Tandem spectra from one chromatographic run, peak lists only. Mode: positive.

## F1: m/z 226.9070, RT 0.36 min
{"mz": [184.122,173.014,170.117,161.014,159.019,157.018,153.931,145.934,144.952,143.961,134.093,116.110,115.002,112.977,110.998,102.988,101.943,100.931], "y": [314,256,267,360,221,325,221,999,221,349,372,418,232,209,256,197,685,511]}

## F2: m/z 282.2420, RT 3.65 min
{"mz": [265.255,248.252,247.243,177.162,163.148,153.127,149.130,139.115,135.114,128.110,125.097,123.116,121.101,114.091,111.118,109.100,107.088,100.077], "y": [715,203,999,207,345,208,648,376,890,307,333,328,609,564,633,444,270,499]}

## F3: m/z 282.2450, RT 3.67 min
{"mz": [265.252,248.248,247.243,240.267,163.148,149.133,142.126,139.110,135.116,128.106,125.097,123.116,121.104,114.091,111.116,109.100,107.084,100.073], "y": [672,138,999,118,256,529,118,175,682,287,247,232,593,481,496,444,322,371]}

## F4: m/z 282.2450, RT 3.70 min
{"mz": [265.252,248.248,247.240,177.159,163.148,149.130,142.123,139.112,135.114,128.106,125.094,123.114,121.099,114.089,111.116,109.100,107.084,100.075], "y": [631,115,999,100,188,436,94,124,578,182,209,140,447,324,415,312,271,228]}

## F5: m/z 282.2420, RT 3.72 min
{"mz": [265.252,248.248,247.240,177.165,163.148,149.133,142.121,139.115,135.116,128.106,125.094,123.116,121.099,114.091,111.116,109.100,107.084,100.073], "y": [697,115,999,145,213,410,108,137,630,189,211,160,415,423,412,331,229,258]}

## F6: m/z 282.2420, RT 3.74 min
{"mz": [265.252,248.242,247.240,177.165,163.145,149.130,142.121,139.110,135.116,128.108,125.094,123.114,121.099,114.091,111.114,109.098,107.084,100.073], "y": [741,158,999,180,254,534,148,158,749,221,275,200,426,520,498,361,241,322]}

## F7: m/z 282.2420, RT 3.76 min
{"mz": [265.255,248.242,247.240,164.150,163.145,153.135,149.133,139.115,135.116,128.108,125.097,123.120,121.099,114.093,111.118,109.100,107.084,100.075], "y": [960,209,999,201,421,215,653,444,985,410,558,421,421,527,572,555,566,500]}

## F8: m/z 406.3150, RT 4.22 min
{"mz": [367.280,361.329,360.322], "y": [69,165,999]}

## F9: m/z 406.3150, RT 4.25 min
{"mz": [367.284,361.325,360.322], "y": [89,125,999]}

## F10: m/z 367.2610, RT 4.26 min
{"mz": [367.280], "y": [999]}

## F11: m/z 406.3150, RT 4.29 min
{"mz": [361.325,360.322], "y": [109,999]}

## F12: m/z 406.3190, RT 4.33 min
{"mz": [361.332,360.322], "y": [128,999]}

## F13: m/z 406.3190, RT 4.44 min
{"mz": [361.329,360.322], "y": [125,999]}

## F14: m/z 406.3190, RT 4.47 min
{"mz": [361.329,360.322], "y": [124,999]}

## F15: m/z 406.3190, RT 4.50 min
{"mz": [361.325,360.322], "y": [142,999]}

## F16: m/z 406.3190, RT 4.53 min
{"mz": [361.325,360.322], "y": [178,999]}

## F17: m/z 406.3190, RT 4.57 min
{"mz": [361.329,360.322], "y": [142,999]}

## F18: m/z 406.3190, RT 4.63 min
{"mz": [361.329,360.322], "y": [167,999]}

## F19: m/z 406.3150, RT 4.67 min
{"mz": [361.325,360.322], "y": [120,999]}

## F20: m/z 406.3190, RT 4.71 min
{"mz": [361.321,360.326], "y": [134,999]}

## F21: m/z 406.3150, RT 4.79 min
{"mz": [361.329,360.322], "y": [148,999]}

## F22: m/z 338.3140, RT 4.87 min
{"mz": [257.265,256.262], "y": [86,999]}

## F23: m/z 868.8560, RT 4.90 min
{"mz": [852.720,851.687,623.495,595.467,578.504,577.530,575.506,571.464,550.486,549.483,524.470,523.467,313.278,311.239,293.228,285.221,259.202,257.193], "y": [82,120,170,235,76,175,80,54,77,188,219,999,72,157,101,73,53,74]}

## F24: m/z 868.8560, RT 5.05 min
{"mz": [852.720,851.704,623.510,597.491,596.476,595.472,578.534,577.520,575.501,571.469,569.455,549.488,524.479,523.472,313.282,311.239,293.235,257.186], "y": [51,99,97,59,70,217,59,193,67,55,50,191,217,999,84,208,58,75]}

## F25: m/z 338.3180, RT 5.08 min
{"mz": [322.320,321.314,304.308,303.306,301.076,163.148,149.133,139.112,135.116,128.106,125.094,123.116,121.099,114.091,111.116,109.100,107.084,100.075], "y": [164,999,111,834,172,194,332,117,428,157,172,165,253,268,346,303,128,155]}

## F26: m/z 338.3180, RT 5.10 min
{"mz": [322.324,321.314,304.311,303.302,301.076,163.145,149.133,139.112,135.116,128.106,125.097,123.114,121.101,114.091,111.116,109.100,107.084,100.075], "y": [146,999,108,770,119,151,326,108,453,135,137,171,261,273,317,278,115,134]}

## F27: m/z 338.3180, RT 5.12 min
{"mz": [322.320,321.314,304.308,303.306,301.076,163.148,149.133,139.110,135.116,128.106,125.094,123.116,121.101,114.091,111.116,109.100,107.086,100.077], "y": [177,999,119,763,144,180,301,112,417,144,150,174,264,237,332,277,134,139]}

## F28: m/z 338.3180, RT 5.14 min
{"mz": [322.313,321.311,303.306,301.076,177.162,163.145,149.133,142.121,135.116,128.106,125.097,123.116,121.101,114.089,111.116,109.100,107.086,100.071], "y": [214,999,693,457,141,178,312,170,497,233,211,229,269,298,385,327,177,179]}

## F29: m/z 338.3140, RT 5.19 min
{"mz": [321.318,303.309,301.072,177.165,163.150,149.138,142.116,137.133,135.119,128.110,125.097,123.118,121.106,114.089,111.118,109.098,107.082,100.071], "y": [212,312,999,93,125,107,105,95,190,88,107,116,172,202,239,157,84,104]}

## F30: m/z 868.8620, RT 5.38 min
{"mz": [852.726,851.710,624.507,623.515,596.471,595.467,578.524,577.515,575.521,569.455,550.486,549.497,524.474,523.472,313.271,311.239,293.232,285.225], "y": [49,69,57,126,67,181,56,135,43,48,45,124,234,999,58,111,88,48]}

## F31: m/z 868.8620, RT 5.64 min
{"mz": [852.702,851.710,624.502,623.500,597.481,596.481,595.472,578.529,577.525,569.445,550.491,549.493,524.484,523.472,313.275,311.239,293.225,285.232], "y": [54,81,43,98,42,72,181,49,132,45,47,138,190,999,63,204,42,45]}

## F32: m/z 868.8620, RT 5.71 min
{"mz": [852.720,851.734,623.521,596.466,595.472,577.511,549.483,524.474,523.472,313.271,311.235,293.225], "y": [49,56,106,54,190,140,131,200,999,55,160,91]}

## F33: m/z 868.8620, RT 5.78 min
{"mz": [852.720,851.740,624.522,623.510,596.491,595.472,578.524,577.515,575.491,569.455,549.488,524.470,523.477,313.278,311.232,293.232,285.246], "y": [63,61,41,96,43,158,56,123,40,47,142,223,999,58,154,61,42]}

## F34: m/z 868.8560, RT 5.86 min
{"mz": [852.732,851.728,624.507,623.505,596.481,595.467,578.514,577.530,550.481,549.488,524.479,523.477,313.267,311.243,293.232,285.242], "y": [56,70,44,117,60,140,60,124,53,118,205,999,48,120,64,57]}

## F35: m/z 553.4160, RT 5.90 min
{"mz": [314.184,313.180], "y": [74,999]}

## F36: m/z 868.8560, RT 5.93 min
{"mz": [852.732,851.704,623.505,595.467,578.524,577.520,549.488,524.474,523.477,313.271,311.232,293.225], "y": [42,43,110,169,60,125,73,185,999,44,133,52]}

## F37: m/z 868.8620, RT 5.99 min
{"mz": [852.708,851.716,623.490,595.472,578.514,577.511,549.497,524.470,523.477,311.239,293.221,285.232], "y": [41,56,92,167,40,95,100,173,999,125,45,43]}

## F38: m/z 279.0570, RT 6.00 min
{"mz": [202.049,201.047], "y": [63,999]}

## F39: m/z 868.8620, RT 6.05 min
{"mz": [852.708,851.710,623.500,595.482,577.515,549.493,524.470,523.477,311.239,293.235], "y": [47,68,113,134,106,74,176,999,145,62]}

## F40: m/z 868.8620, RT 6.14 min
{"mz": [851.698,624.507,623.505,595.472,577.520,549.488,524.479,523.472,311.239,293.239], "y": [54,47,101,151,120,128,189,999,145,49]}

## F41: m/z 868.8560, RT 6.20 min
{"mz": [851.710,623.500,596.491,595.472,577.520,549.483,524.484,523.472,313.278,312.236,311.235,293.225], "y": [54,87,54,147,124,72,174,999,45,41,135,51]}

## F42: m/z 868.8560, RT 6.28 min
{"mz": [851.710,623.505,596.471,595.472,577.511,549.493,524.474,523.472,311.235,293.225], "y": [50,95,47,129,91,48,164,999,175,52]}

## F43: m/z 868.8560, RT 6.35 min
{"mz": [851.722,623.500,595.462,577.520,549.488,524.474,523.472,311.243,293.225], "y": [54,99,144,108,46,197,999,111,44]}

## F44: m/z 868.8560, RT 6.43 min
{"mz": [851.710,623.505,596.491,595.477,577.525,524.484,523.472,311.243,293.232], "y": [43,73,40,118,89,164,999,122,45]}

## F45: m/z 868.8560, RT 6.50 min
{"mz": [851.716,623.500,596.486,595.477,577.525,524.470,523.472,313.275,311.239,293.228], "y": [52,68,41,106,113,164,999,44,117,46]}

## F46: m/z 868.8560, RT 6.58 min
{"mz": [851.698,623.495,595.482,577.525,549.488,524.470,523.472,311.232,293.228], "y": [49,104,108,89,46,160,999,104,41]}

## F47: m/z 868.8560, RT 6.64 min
{"mz": [851.710,623.500,595.467,577.515,524.474,523.472,311.243,293.228], "y": [42,84,119,84,199,999,118,45]}

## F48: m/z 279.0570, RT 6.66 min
{"mz": [202.049,201.047], "y": [54,999]}

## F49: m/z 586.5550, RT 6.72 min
{"mz": [569.504,568.508,551.504,550.500,408.341,390.343,354.304,294.280,277.251,276.247,275.238,274.257,258.237,257.226,175.158,173.133,145.103,133.098], "y": [303,999,91,135,168,138,103,747,134,137,747,275,117,658,92,145,100,89]}

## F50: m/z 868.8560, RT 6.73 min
{"mz": [623.490,595.467,577.515,524.474,523.472,311.239,293.232], "y": [77,103,77,172,999,127,42]}

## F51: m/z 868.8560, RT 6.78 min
{"mz": [851.728,623.500,596.476,595.477,577.515,524.470,523.472,311.239,293.221], "y": [45,85,41,95,77,179,999,100,41]}

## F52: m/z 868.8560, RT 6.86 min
{"mz": [623.500,595.472,577.525,524.474,523.472,311.235,293.225], "y": [76,95,71,158,999,95,52]}

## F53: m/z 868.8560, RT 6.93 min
{"mz": [623.505,595.477,577.511,524.474,523.472,311.235], "y": [78,92,63,177,999,99]}

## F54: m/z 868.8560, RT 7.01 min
{"mz": [623.505,596.471,595.477,577.511,524.470,523.472,311.243], "y": [101,42,121,60,205,999,112]}

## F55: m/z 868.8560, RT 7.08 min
{"mz": [851.710,623.495,595.467,577.515,524.474,523.472,313.271,311.239,293.225], "y": [40,79,105,54,177,999,43,136,45]}

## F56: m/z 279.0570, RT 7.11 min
{"mz": [202.052,201.047], "y": [53,999]}

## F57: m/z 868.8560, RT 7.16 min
{"mz": [623.495,595.467,577.525,524.479,523.472,311.239], "y": [72,106,66,173,999,125]}

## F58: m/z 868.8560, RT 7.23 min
{"mz": [851.710,623.500,596.466,595.472,577.520,524.479,523.472,311.235,293.225], "y": [42,92,47,100,67,210,999,118,44]}

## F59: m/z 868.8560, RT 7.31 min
{"mz": [851.704,623.500,596.481,595.477,577.520,524.479,523.472,311.239,293.228], "y": [50,78,47,114,63,161,999,111,48]}

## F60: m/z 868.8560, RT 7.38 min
{"mz": [623.510,595.472,577.511,524.474,523.472,311.235,293.221], "y": [91,113,51,187,999,110,47]}

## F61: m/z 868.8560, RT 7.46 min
{"mz": [624.507,623.490,595.467,577.520,549.493,524.474,523.472,313.271,311.235,293.221], "y": [46,94,125,57,48,196,999,42,111,51]}

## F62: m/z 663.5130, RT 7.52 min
{"mz": [608.398,607.389,552.331,551.326,495.260], "y": [252,999,85,412,85]}

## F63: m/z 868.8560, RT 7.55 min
{"mz": [851.704,623.495,595.472,577.515,549.488,524.474,523.472,313.275,311.235,293.225], "y": [48,83,132,65,69,214,999,46,121,53]}

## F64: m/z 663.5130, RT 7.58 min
{"mz": [608.398,607.389,552.336,551.331,495.269], "y": [236,999,84,365,78]}

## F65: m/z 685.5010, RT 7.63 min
{"mz": [524.498,523.458,481.869,464.886,463.863,447.901,442.319,441.317,429.084,427.294,413.284,282.044,259.914,243.941,242.929,226.943,185.084,179.172], "y": [402,778,895,830,727,480,493,999,843,389,765,389,480,467,506,545,571,389]}

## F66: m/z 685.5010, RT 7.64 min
{"mz": [548.855,524.479,523.472,483.303,481.855,464.869,441.313,430.081,429.288,428.254,412.885,259.914,243.944,242.919,226.949,185.078,165.016,143.018], "y": [386,285,588,327,336,487,445,294,294,344,462,504,999,319,462,319,302,445]}

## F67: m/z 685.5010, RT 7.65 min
{"mz": [638.435,525.477,523.449,465.893,464.891,447.897,442.358,429.072,427.306,413.276,412.889,355.075,297.095,259.917,245.150,243.938,226.949,185.087], "y": [265,299,999,265,427,376,290,316,546,589,384,239,248,529,265,871,470,564]}

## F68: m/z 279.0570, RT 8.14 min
{"mz": [202.049,201.047], "y": [66,999]}

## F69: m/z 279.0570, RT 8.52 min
{"mz": [202.052,201.047], "y": [55,999]}

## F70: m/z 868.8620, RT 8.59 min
{"mz": [851.710,624.497,623.500,597.481,596.461,595.482,578.514,577.530,550.500,549.497,525.492,524.474,523.477,313.275,311.243,293.232,257.183], "y": [103,48,100,57,62,184,76,140,100,172,44,256,999,55,147,57,47]}

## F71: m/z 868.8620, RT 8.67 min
{"mz": [852.720,851.728,623.500,595.472,578.529,577.520,569.450,549.493,525.477,524.484,523.472,313.275,311.243,293.228,285.225], "y": [47,64,86,170,65,157,44,174,41,189,999,60,154,53,49]}

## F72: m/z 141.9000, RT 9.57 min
{"mz": [122.019,120.027,103.952,102.013,100.955], "y": [96,42,999,413,268]}

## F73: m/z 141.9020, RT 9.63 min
{"mz": [122.017,104.008,102.955,102.013,100.957], "y": [127,999,49,708,334]}

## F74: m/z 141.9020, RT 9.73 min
{"mz": [122.015,104.006,103.018,102.009,100.953], "y": [75,999,67,897,235]}

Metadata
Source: Gambierdiscus balechii
Material: dinoflagellate cell extract
Strain: Gtox112513
Method: DDA UPLC-HRMS/MS
Dataset: Global mass spectrometric analysis reveals chemical diversity of secondary metabolites and 44-methylgambierone production in Philippine Gambierdiscus strains
